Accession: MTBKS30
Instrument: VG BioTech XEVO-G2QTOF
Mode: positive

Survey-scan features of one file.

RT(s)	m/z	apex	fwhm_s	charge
49	122.924	1.3e3	3	-
49	206.886	8.3e2	2	-
57	381.080	1.3e3	3	1
68	308.086	1.6e2	2	-
68	179.047	9.2e1	5	-
72	308.091	9.5e1	4	-
75	68.997	1.4e2	3	-
76	132.138	1.4e2	5	-
81	116.015	6.4e1	5	-
83	310.087	9.0e1	2	-
83	179.048	3.1e2	4	-
83	233.060	1.3e2	4	-
84	308.090	3.0e2	5	-
84	162.021	2.4e2	5	-
84	130.049	9.5e1	2	-
90	68.996	1.1e2	8	-
92	87.011	4.2e1	7	-
97	84.044	8.5e1	2	-
106	123.043	1.0e2	3	-
106	147.041	5.8e1	2	-
106	182.082	5.8e1	1	-
106	136.075	1.6e2	2	-
110	86.096	4.6e2	6	-
115	202.180	1.5e2	2	-
116	84.082	8.5e1	2	-
125	120.080	5.2e1	4	-
129	135.042	5.9e1	2	-
130	89.038	7.8e1	3	-
131	145.025	8.4e1	3	-
131	163.037	1.8e2	6	-
136	166.085	3.8e2	3	-
136	131.047	1.2e2	1	-
137	107.046	3.8e1	2	-
137	120.080	2.5e3	3	1
137	103.054	2.3e2	2	-
137	167.088	8.7e1	2	-
138	103.058	4.1e1	1	-
139	149.058	4.4e1	1	-
146	89.105	6.0e1	2	-
147	234.111	9.8e1	2	-
147	117.034	4.2e1	2	-
148	135.040	5.7e1	4	-
149	135.040	5.7e1	4	-
153	160.034	1.5e2	1	-
154	160.040	1.1e2	2	-
160	163.038	1.2e3	3	1
160	499.133	1.8e2	2	-
164	307.057	3.4e1	3	-
164	517.127	1.3e2	2	-
164	499.130	9.8e1	1	-
164	139.045	3.0e1	2	-
165	710.181	4.2e1	2	-
165	691.173	1.1e2	2	-
165	279.069	4.9e1	1	-
165	175.064	3.9e1	2	-
166	447.115	9.8e1	2	-
166	273.067	1.5e2	2	-
166	157.048	8.2e1	1	-
167	709.194	1.4e2	3	-
172	355.110	8.6e1	2	-
172	535.148	7.5e1	2	-
172	709.195	4.2e2	5	1
172	355.104	1.9e2	3	-
172	337.095	1.5e2	2	-
172	517.131	1.2e2	3	-
172	129.055	8.0e1	2	-
172	163.039	8.1e2	3	-
172	499.120	2.6e2	4	-
172	709.218	1.6e2	4	-
172	325.066	1.5e2	4	-
172	711.212	8.4e1	1	-
172	157.048	5.8e1	2	-
172	692.197	1.4e2	3	-
172	297.077	1.2e2	2	-
172	273.064	1.0e2	2	-
173	691.183	3.4e2	5	-
173	517.143	1.2e2	4	-
174	355.097	7.4e1	4	-
174	448.129	6.1e1	2	-
174	710.217	7.6e1	2	-
174	279.056	7.5e1	1	-
174	139.039	4.6e1	2	-
174	326.080	2.7e1	2	-
175	447.107	4.5e2	2	1
175	157.048	8.5e1	2	-
184	89.038	8.8e2	5	-
184	163.039	5.4e3	5	1
184	145.028	2.5e3	5	1
184	117.034	1.3e3	5	1
184	107.049	3.1e2	4	-
185	135.043	1.8e3	5	1
185	77.040	6.0e1	7	-
190	147.043	1.6e2	2	-
204	163.038	2.7e3	5	-
204	145.028	9.5e2	5	1
204	117.033	6.9e2	2	-
204	135.043	5.7e2	6	-
204	89.038	5.1e2	6	-
204	107.049	9.8e1	2	-
208	140.106	6.5e2	3	-
213	235.181	1.3e3	3	-
214	86.096	8.9e2	3	-
219	933.250	1.2e3	3	-
219	723.232	5.4e1	3	-
219	804.199	1.9e2	4	-
220	639.120	1.1e2	1	-
220	932.242	2.2e3	7	-
220	934.252	5.1e2	4	-
220	509.192	7.5e1	1	-
220	688.198	5.6e1	2	-
220	803.197	3.8e2	1	-
220	804.226	1.0e2	1	-
220	935.250	2.9e2	2	-
221	179.050	1.4e2	1	-
221	805.189	6.4e1	1	-
221	933.236	8.4e2	2	-
221	705.237	1.7e2	2	-
221	857.200	7.1e1	1	-
221	705.246	7.0e1	1	-
222	541.148	5.3e1	4	-
222	687.224	9.6e1	4	-
222	816.270	8.7e1	1	-
222	934.242	4.8e2	4	-
222	852.301	1.3e2	2	-
222	936.233	7.2e1	2	-
222	836.264	6.6e1	2	-
223	705.221	2.1e2	1	1
223	914.239	1.2e2	3	-
223	914.206	6.6e1	4	-
223	834.271	3.1e2	4	1
223	852.287	2.2e2	1	-
223	853.305	9.8e1	3	-
223	179.052	7.6e1	2	-
224	707.234	2.4e1	4	-
224	933.282	3.3e2	1	-
224	933.258	7.0e2	2	-
225	786.216	3.3e1	2	-
233	509.174	1.1e2	1	1
233	650.219	2.2e2	1	-
233	632.216	6.4e1	1	-
233	648.218	9.3e2	2	-
233	630.204	3.4e2	2	-
240	287.056	8.6e2	2	-
241	581.151	2.6e2	1	-
243	777.255	5.7e2	1	1
243	509.174	4.9e1	1	-
246	153.017	2.8e2	4	-
247	287.055	2.0e4	4	1
247	449.108	4.9e3	4	1
249	153.019	1.9e2	2	-
255	288.054	2.0e2	2	-
257	609.186	9.4e1	2	-
258	609.160	2.9e2	2	-
258	493.179	5.3e1	2	-
258	530.207	7.8e1	2	-
258	627.196	5.1e1	2	-
259	627.181	9.0e1	3	-
265	630.205	7.4e1	1	-
265	509.167	1.3e2	2	-
265	650.228	1.9e2	2	-
265	510.182	8.8e1	1	-
266	630.188	7.7e1	1	-
266	648.212	1.6e3	3	1
266	527.200	1.9e1	2	-
267	631.214	7.0e1	2	-
272	509.181	2.3e2	1	-
275	301.071	1.2e3	2	-
279	632.214	7.1e2	1	-
280	509.179	2.3e2	2	-
280	630.204	2.1e2	3	-
281	511.202	6.0e1	2	-
287	651.230	1.3e2	1	-
287	630.193	9.5e1	4	-
287	509.182	7.8e2	3	1
287	122.028	6.4e2	3	1
287	499.206	9.0e1	2	-
288	648.215	4.7e3	3	1
288	650.201	2.4e2	4	1
288	481.182	2.4e2	2	-
288	491.175	1.9e2	2	-
288	499.175	4.3e1	3	-
288	649.212	1.6e3	2	-
288	499.188	1.7e2	1	-
288	429.175	4.8e1	2	-
289	463.175	1.1e2	3	-
289	630.224	1.1e2	3	-
290	481.178	4.5e1	1	-
292	630.180	4.3e1	2	-
292	631.220	3.0e1	4	-
292	649.210	6.2e2	4	-
292	648.211	1.9e3	3	1
292	630.195	2.1e2	3	1
292	509.172	2.1e2	3	1
293	122.028	3.0e2	3	-
293	491.175	7.9e1	4	-
294	630.208	1.3e2	4	-
295	122.024	1.0e2	1	-
297	834.260	3.5e2	1	1
298	836.291	1.0e2	2	-
298	837.256	3.9e1	2	-
298	834.279	6.1e2	2	-
303	607.159	2.4e2	5	-
303	608.149	1.9e2	4	-
304	509.186	2.9e2	5	-
304	609.162	8.4e1	5	-
307	155.085	1.9e2	4	-
307	481.190	1.8e2	6	1
307	145.102	1.0e2	2	-
307	243.098	4.3e1	5	-
308	491.177	3.1e2	5	-
308	511.194	1.7e2	5	-
308	159.079	1.3e2	6	-
308	147.081	1.2e2	5	-
309	171.080	1.2e2	9	-
312	213.091	5.9e1	6	-
312	481.197	5.9e1	8	-
312	195.078	5.6e1	7	-
312	512.180	3.0e1	7	-
313	512.188	5.4e1	6	-
313	171.084	1.2e2	4	-
313	463.172	8.7e1	2	-
313	171.073	8.0e1	4	-
314	509.181	3.2e3	10	1
314	491.170	6.3e2	4	-
314	473.161	4.4e2	3	-
314	223.076	6.5e1	2	-
314	179.083	5.9e1	7	-
314	133.064	4.7e1	3	-
314	145.061	3.7e1	3	-
314	492.159	1.8e2	7	1
314	187.078	3.9e1	2	-
314	492.180	1.6e2	7	-
314	183.078	4.7e1	6	-
315	197.095	7.3e1	5	-
317	493.183	2.2e2	5	-
319	591.155	5.4e2	3	-
319	475.177	9.7e1	4	-
321	512.216	3.9e1	6	-
324	565.212	6.9e2	3	-
327	509.182	6.2e2	8	-
328	527.191	1.9e3	9	1
328	171.078	6.6e1	3	-
328	463.164	6.5e1	9	-
328	492.177	6.2e1	6	-
329	463.183	3.6e1	5	-
331	465.148	2.3e1	7	-
334	529.194	1.4e2	5	-
334	482.197	5.5e1	3	-
335	510.177	6.1e1	4	-
337	509.194	5.8e1	2	-
343	509.179	4.7e2	4	-
343	511.195	8.5e1	2	-
343	464.168	5.5e1	3	-
344	509.160	1.1e2	1	-
344	481.179	3.8e1	3	-
347	579.188	7.2e1	1	-
348	597.202	4.2e2	1	1
348	125.059	7.6e1	2	-
351	592.150	4.3e1	6	-
351	609.164	6.1e2	8	-
351	493.177	1.6e2	4	-
352	483.205	1.3e3	5	1
352	610.153	1.4e2	5	-
352	466.205	8.0e1	3	-
352	493.189	1.5e2	7	-
352	611.164	8.8e1	8	-
354	465.187	1.1e2	5	-
354	591.170	9.0e1	5	-
354	511.205	1.2e2	3	-
355	610.173	1.7e2	2	-
361	159.080	2.9e1	4	-
361	173.098	5.9e1	3	-
362	491.170	2.1e3	3	1
362	509.182	1.9e3	3	-
362	225.095	4.0e1	2	-
362	464.178	6.3e1	3	-
371	512.187	4.1e1	1	-
372	493.186	5.2e2	4	-
372	511.197	4.8e2	2	-
373	511.189	2.6e2	1	-
380	509.181	2.5e3	3	1
380	511.205	1.3e2	2	-
381	481.190	2.0e1	3	-
381	491.187	1.2e2	2	-
381	171.083	1.5e2	5	-
396	187.074	3.6e1	6	-
397	511.175	7.4e1	4	-
397	510.180	3.7e2	4	1
397	529.190	1.4e2	4	-
397	145.066	4.1e1	4	-
398	527.192	2.5e3	4	-
398	491.171	3.2e2	4	-
398	465.151	2.5e2	4	-
398	492.171	1.7e2	3	-
398	197.095	7.9e1	3	-
398	509.182	1.6e3	6	1
398	171.080	9.5e1	3	-
399	528.203	5.2e2	2	1
447	149.023	3.0e2	2	-
463	494.177	1.6e2	4	-
463	513.211	1.1e2	2	-
463	201.094	4.5e1	4	-
464	511.196	2.0e3	5	1
464	493.185	1.3e3	3	-
464	494.197	2.7e2	5	-
464	253.087	6.9e1	3	-
465	495.178	4.3e1	4	-
668	282.219	5.5e1	3	-
678	111.079	5.7e1	8	-
681	142.123	4.2e2	11	1
682	111.079	5.7e1	8	-
684	607.294	8.6e2	2	-
688	142.122	4.3e2	12	-
691	103.953	3.9e1	9	-
692	101.070	4.3e1	20	-
693	143.122	5.4e1	4	-
697	111.080	7.2e1	3	-
707	143.124	5.2e1	8	-
707	101.073	2.5e1	6	-
713	83.085	3.5e1	2	-
714	338.340	1.1e3	3	-
714	339.353	2.0e2	2	-
714	303.304	9.0e1	4	-
714	121.105	3.3e1	3	-
714	81.070	4.1e1	2	-
723	141.959	6.4e1	4	-
724	97.966	5.3e1	10	-
733	142.128	4.9e1	10	-
738	142.122	4.6e1	6	-
747	142.125	1.0e2	4	-
748	141.957	5.0e1	7	-
752	97.967	7.1e1	5	-
752	141.960	5.5e1	8	-
769	111.019	3.0e2	3	-
